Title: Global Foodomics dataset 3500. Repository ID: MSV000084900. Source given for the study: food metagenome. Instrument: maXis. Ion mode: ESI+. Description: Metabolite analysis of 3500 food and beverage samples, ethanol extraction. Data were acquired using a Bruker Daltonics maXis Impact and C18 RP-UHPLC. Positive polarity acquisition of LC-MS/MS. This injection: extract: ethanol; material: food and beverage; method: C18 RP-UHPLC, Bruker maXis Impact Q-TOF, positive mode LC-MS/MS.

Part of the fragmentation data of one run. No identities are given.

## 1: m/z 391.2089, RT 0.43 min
{138.0550|100%  139.0552|7%  163.0381|12%  195.1098|18%  254.1592|22%}

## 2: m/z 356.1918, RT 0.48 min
{117.0350|9%  135.0439|13%  139.0377|7%  145.0287|18%  163.0391|100%  164.0438|12%  178.0714|13%  195.1133|24%  224.0777|10%  356.1886|4%}

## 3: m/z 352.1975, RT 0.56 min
{125.0721|17%  163.0385|21%  167.1168|18%  193.0979|5%  195.1125|100%  196.1134|14%  209.0898|6%  283.1344|4%  334.1920|5%  350.1598|6%  352.2000|40%}

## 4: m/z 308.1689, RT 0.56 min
{125.0711|17%  167.1176|29%  195.1128|100%  196.1162|11%  308.1706|28%}

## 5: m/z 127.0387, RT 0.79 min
{109.0280|17%  127.0388|100%}

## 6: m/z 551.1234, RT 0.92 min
{135.0450|9%  145.0279|9%  163.0385|100%  164.0415|11%  195.0867|12%  237.0061|4%  273.0279|4%  393.0500|6%  411.0626|13%  429.0710|20%  430.0745|4%}

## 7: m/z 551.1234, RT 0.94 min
{135.0425|9%  163.0389|100%  164.0390|8%  195.0863|24%  255.0160|6%  273.0263|9%  393.0467|6%  411.0619|7%  429.0690|17%}

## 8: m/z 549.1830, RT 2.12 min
{163.0388|25%  195.0874|100%  196.0903|10%}

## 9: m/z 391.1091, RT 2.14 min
{124.9906|4%  135.0448|5%  138.0656|13%  145.0288|5%  161.0125|4%  163.0391|19%  195.0871|100%  196.0891|12%  255.0202|4%  273.0307|8%  287.0636|6%}

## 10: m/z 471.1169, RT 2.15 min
{135.0435|11%  143.0011|5%  145.0302|8%  163.0388|100%  164.0426|6%  185.0139|5%  195.0874|27%  231.0170|7%  249.0270|6%  273.0264|10%  315.0623|6%  351.0406|5%  387.0613|8%  429.0702|9%}

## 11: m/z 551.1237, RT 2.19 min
{163.0389|48%  164.0422|5%  195.0875|100%  196.0887|13%}

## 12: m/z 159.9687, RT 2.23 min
{89.0393|100%  107.0512|6%  117.0331|42%  118.0398|5%  135.0439|37%}
